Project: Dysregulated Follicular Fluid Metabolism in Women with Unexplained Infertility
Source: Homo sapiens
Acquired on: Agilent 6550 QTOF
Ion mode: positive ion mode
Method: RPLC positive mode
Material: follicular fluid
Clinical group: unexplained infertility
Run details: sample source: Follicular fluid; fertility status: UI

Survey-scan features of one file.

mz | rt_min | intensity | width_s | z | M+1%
874.6533 | 15.14 | 1.3e3 | 108 | - | -
332.3251 | 15.14 | 1.1e3 | 120 | - | -
931.8374 | 15.14 | 1.1e3 | 31 | - | -
833.5750 | 15.23 | 6.0e3 | 223 | - | -
340.2341 | 15.23 | 2.0e3 | 270 | - | -
165.1243 | 15.23 | 1.9e3 | 249 | - | -
865.5126 | 15.23 | 1.4e3 | 199 | - | -
706.4256 | 15.23 | 1.3e3 | 170 | - | -
423.3801 | 15.23 | 1.1e3 | 28 | - | -
843.5105 | 15.23 | 1.1e3 | 76 | - | -
830.5549 | 15.29 | 4.7e3 | 221 | 1 | 53
829.5432 | 15.29 | 3.6e3 | 226 | - | -
769.6525 | 15.29 | 1.3e3 | 105 | - | -
849.6444 | 15.29 | 1.3e3 | 129 | - | -
721.5816 | 15.29 | 1.1e3 | 44 | - | -
676.5372 | 15.29 | 9.9e2 | 32 | - | -
813.6084 | 15.36 | 2.5e4 | 184 | 1 | 43
781.5445 | 15.36 | 1.2e4 | 227 | - | -
900.4926 | 15.36 | 2.2e3 | 232 | - | -
480.4179 | 15.36 | 2.1e3 | 259 | - | -
774.5832 | 15.36 | 2.0e3 | 16 | - | -
925.5001 | 15.36 | 1.6e3 | 159 | - | -
840.6294 | 15.36 | 1.4e3 | 143 | - | -
764.5906 | 15.36 | 1.4e3 | 132 | - | -
392.2217 | 15.36 | 1.3e3 | 54 | - | -
927.5125 | 15.36 | 1.3e3 | 66 | - | -
748.5987 | 15.36 | 1.2e3 | 96 | - | -
844.5229 | 15.36 | 1.1e3 | 56 | - | -
328.2064 | 15.42 | 2.3e3 | 56 | - | -
816.6295 | 15.42 | 2.1e3 | 160 | - | -
858.5836 | 15.42 | 1.5e3 | 222 | - | -
628.4898 | 15.42 | 1.4e3 | 263 | - | -
948.4915 | 15.42 | 1.2e3 | 143 | - | -
931.5106 | 15.42 | 1.0e3 | 36 | - | -
754.5276 | 15.42 | 1.0e3 | 63 | - | -
454.2897 | 15.42 | 9.7e2 | 24 | - | -
832.5717 | 15.50 | 1.2e4 | 223 | - | -
898.4639 | 15.50 | 1.9e3 | 182 | - | -
736.5650 | 15.50 | 1.9e3 | 172 | - | -
457.3429 | 15.50 | 1.4e3 | 44 | - | -
719.5670 | 15.50 | 1.3e3 | 123 | - | -
764.5458 | 15.50 | 1.2e3 | 52 | - | -
773.6189 | 15.55 | 2.3e3 | 35 | - | -
781.6053 | 15.55 | 1.9e3 | 153 | - | -
532.3973 | 15.55 | 1.3e3 | 56 | - | -
193.1550 | 15.55 | 1.3e3 | 85 | - | -
441.2903 | 15.55 | 9.5e2 | 29 | - | -
328.2260 | 15.63 | 3.4e3 | 84 | - | -
436.3921 | 15.63 | 2.3e3 | 242 | - | -
378.3516 | 15.63 | 2.0e3 | 201 | - | -
815.6226 | 15.68 | 3.7e3 | 143 | - | -
858.4979 | 15.68 | 1.1e3 | 39 | - | -
694.4853 | 15.68 | 1.1e3 | 40 | - | -
483.4003 | 15.68 | 9.2e2 | 27 | - | -
299.2035 | 15.75 | 1.7e3 | 181 | - | -
896.4597 | 15.75 | 1.6e3 | 175 | - | -
141.9804 | 15.82 | 2.1e3 | 186 | - | -
860.5078 | 15.82 | 9.3e2 | 17 | - | -
297.1916 | 15.87 | 7.4e3 | 206 | - | -
672.5180 | 15.87 | 1.4e3 | 117 | - | -
311.2279 | 15.96 | 1.4e4 | 265 | 1 | 21
164.9270 | 15.96 | 9.0e3 | 168 | - | -
372.2466 | 15.96 | 2.2e3 | 319 | - | -
376.2274 | 15.96 | 2.1e3 | 208 | - | -
524.4427 | 15.96 | 2.1e3 | 238 | - | -
313.1859 | 15.96 | 1.9e3 | 200 | - | -
504.3366 | 15.96 | 1.6e3 | 177 | - | -
223.1382 | 15.96 | 1.3e3 | 32 | - | -
879.8069 | 15.96 | 1.3e3 | 200 | - | -
421.2573 | 15.96 | 1.2e3 | 40 | - | -
332.3250 | 15.96 | 1.0e3 | 29 | - | -
331.2121 | 16.01 | 1.1e4 | 223 | 1 | 30
127.0974 | 16.01 | 8.3e3 | 176 | - | -
327.2011 | 16.01 | 5.4e3 | 235 | - | -
298.1981 | 16.01 | 5.3e3 | 216 | - | -
584.4643 | 16.01 | 2.4e3 | 275 | - | -
486.2601 | 16.01 | 1.6e3 | 164 | - | -
309.3212 | 16.01 | 1.6e3 | 174 | - | -
202.1766 | 16.01 | 1.3e3 | 37 | - | -
899.4766 | 16.01 | 1.3e3 | 128 | - | -
676.5360 | 16.01 | 1.2e3 | 28 | - | -
751.5571 | 16.01 | 1.1e3 | 40 | - | -
639.6497 | 16.08 | 3.1e3 | 181 | - | -
129.0944 | 16.08 | 2.9e3 | 164 | - | -
706.5264 | 16.08 | 1.4e3 | 140 | - | -
608.2595 | 16.08 | 1.2e3 | 51 | - | -
423.3804 | 16.08 | 1.1e3 | 24 | - | -
895.6217 | 16.08 | 9.5e2 | 16 | - | -
281.2903 | 16.17 | 3.8e3 | 230 | - | -
123.0784 | 16.17 | 3.5e3 | 250 | - | -
540.4379 | 16.17 | 2.9e3 | 271 | - | -
730.5311 | 16.17 | 1.9e3 | 112 | - | -
142.9454 | 16.17 | 1.6e3 | 156 | - | -
316.2064 | 16.17 | 1.4e3 | 67 | - | -
158.0938 | 16.17 | 1.1e3 | 36 | - | -
370.2888 | 16.17 | 1.1e3 | 48 | - | -
596.5990 | 16.22 | 6.9e3 | 188 | 1 | 43
624.6304 | 16.22 | 5.4e3 | 157 | 1 | 46
722.5119 | 16.22 | 2.3e3 | 263 | - | -
652.6606 | 16.22 | 1.2e3 | 28 | - | -
708.5017 | 16.29 | 1.7e4 | 270 | - | -
593.5891 | 16.29 | 8.9e3 | 230 | - | -
284.2017 | 16.29 | 3.5e3 | 206 | - | -
710.5079 | 16.29 | 2.4e3 | 263 | - | -
559.5085 | 16.29 | 1.8e3 | 192 | - | -
152.0544 | 16.29 | 1.8e3 | 57 | - | -
151.1090 | 16.29 | 1.7e3 | 186 | - | -
638.6460 | 16.34 | 6.3e3 | 184 | - | -
567.5646 | 16.34 | 4.9e3 | 215 | - | -
612.6216 | 16.34 | 3.1e3 | 169 | - | -
556.4336 | 16.34 | 2.3e3 | 255 | - | -
165.0881 | 16.34 | 2.0e3 | 250 | - | -
658.5019 | 16.34 | 1.6e3 | 243 | - | -
670.4290 | 16.34 | 1.2e3 | 57 | - | -
486.3680 | 16.34 | 1.0e3 | 88 | - | -
139.9854 | 16.43 | 4.9e3 | 206 | - | -
526.4229 | 16.43 | 3.2e3 | 258 | - | -
438.3714 | 16.43 | 2.4e3 | 242 | - | -
149.0933 | 16.43 | 2.1e3 | 193 | - | -
305.1534 | 16.43 | 1.8e3 | 197 | - | -
600.4605 | 16.43 | 1.7e3 | 263 | - | -
587.5395 | 16.43 | 1.6e3 | 133 | - | -
329.1527 | 16.43 | 1.5e3 | 157 | - | -
257.1854 | 16.43 | 1.5e3 | 84 | - | -
397.1780 | 16.43 | 1.5e3 | 117 | - | -
187.0609 | 16.43 | 1.4e3 | 17 | - | -
594.5920 | 16.49 | 4.0e3 | 232 | - | -
261.1267 | 16.49 | 2.9e3 | 145 | - | -
177.0309 | 16.49 | 2.1e3 | 30 | - | -
614.4745 | 16.49 | 2.1e3 | 270 | - | -
186.0608 | 16.49 | 2.0e3 | 54 | - | -
176.0316 | 16.49 | 1.6e3 | 22 | - | -
441.2907 | 16.49 | 1.4e3 | 24 | - | -
411.1932 | 16.49 | 1.1e3 | 50 | - | -
434.2682 | 16.58 | 9.4e3 | 250 | - | -
282.2746 | 16.58 | 6.2e3 | 245 | - | -
663.4445 | 16.58 | 6.0e3 | 259 | 1 | 50
235.1287 | 16.58 | 5.1e3 | 227 | - | -
492.3097 | 16.58 | 4.9e3 | 232 | 1 | 34
249.1804 | 16.58 | 4.8e3 | 232 | - | -
420.2529 | 16.58 | 4.3e3 | 247 | - | -
694.6386 | 16.58 | 4.0e3 | 21 | 1 | 49
239.1451 | 16.58 | 3.5e3 | 205 | - | -
217.1014 | 16.58 | 3.5e3 | 64 | - | -
482.3973 | 16.58 | 3.0e3 | 250 | - | -
570.4487 | 16.58 | 2.8e3 | 266 | - | -
546.3901 | 16.58 | 2.8e3 | 244 | - | -
485.3517 | 16.58 | 2.1e3 | 54 | - | -
832.4812 | 16.58 | 2.0e3 | 45 | - | -
443.3279 | 16.58 | 1.9e3 | 208 | - | -
242.1246 | 16.58 | 1.8e3 | 188 | - | -
283.1706 | 16.58 | 1.8e3 | 251 | - | -
860.5092 | 16.58 | 1.5e3 | 36 | - | -
424.3519 | 16.58 | 1.5e3 | 116 | - | -
199.9739 | 16.58 | 1.4e3 | 35 | - | -
742.6331 | 16.58 | 1.3e3 | 41 | - | -
158.1509 | 16.63 | 2.2e4 | 51 | 1 | 10
464.3662 | 16.63 | 1.5e4 | 108 | 1 | 32
436.3355 | 16.63 | 1.3e4 | 222 | 1 | 28
415.2053 | 16.63 | 1.0e4 | 29 | 1 | 23
419.3091 | 16.63 | 9.6e3 | 32 | 1 | 27
391.2779 | 16.63 | 8.0e3 | 60 | 1 | 29
310.3055 | 16.63 | 5.0e3 | 57 | - | -
429.3981 | 16.63 | 4.9e3 | 69 | - | -
209.1137 | 16.63 | 4.7e3 | 42 | - | -
119.0838 | 16.63 | 4.2e3 | 41 | - | -
384.3409 | 16.63 | 3.9e3 | 39 | - | -
194.9692 | 16.63 | 3.9e3 | 43 | - | -
583.3687 | 16.63 | 3.7e3 | 24 | - | -
179.0680 | 16.63 | 3.6e3 | 132 | - | -
149.0205 | 16.63 | 3.4e3 | 35 | - | -
384.7666 | 16.63 | 3.2e3 | 22 | - | -
324.2106 | 16.63 | 3.1e3 | 200 | - | -
558.2835 | 16.63 | 3.1e3 | 162 | - | -
195.1197 | 16.63 | 2.9e3 | 72 | - | -
116.1049 | 16.63 | 2.7e3 | 29 | - | -
327.2951 | 16.63 | 2.7e3 | 29 | - | -
640.3838 | 16.63 | 2.6e3 | 15 | - | -
336.3206 | 16.63 | 2.6e3 | 23 | - | -
509.4961 | 16.63 | 2.5e3 | 212 | - | -
237.1080 | 16.63 | 2.4e3 | 36 | - | -
253.0104 | 16.63 | 2.3e3 | 36 | - | -
209.1496 | 16.63 | 2.3e3 | 49 | - | -
516.4174 | 16.63 | 2.3e3 | 32 | - | -
246.2384 | 16.63 | 2.2e3 | 276 | - | -
237.1443 | 16.63 | 2.2e3 | 75 | - | -
105.0680 | 16.63 | 2.0e3 | 56 | - | -
128.1043 | 16.63 | 2.0e3 | 188 | - | -
108.0541 | 16.63 | 1.9e3 | 22 | - | -
637.2965 | 16.63 | 1.8e3 | 41 | - | -
441.7819 | 16.63 | 1.8e3 | 26 | - | -
690.3060 | 16.63 | 1.8e3 | 19 | - | -
312.3206 | 16.63 | 1.7e3 | 19 | - | -
616.3761 | 16.63 | 1.7e3 | 14 | - | -
856.4807 | 16.63 | 1.7e3 | 24 | - | -
366.3668 | 16.63 | 1.7e3 | 27 | - | -
344.2013 | 16.63 | 1.6e3 | 98 | - | -
195.0979 | 16.63 | 1.6e3 | 54 | - | -
229.1401 | 16.63 | 1.5e3 | 23 | - | -
344.2191 | 16.63 | 1.5e3 | 72 | - | -
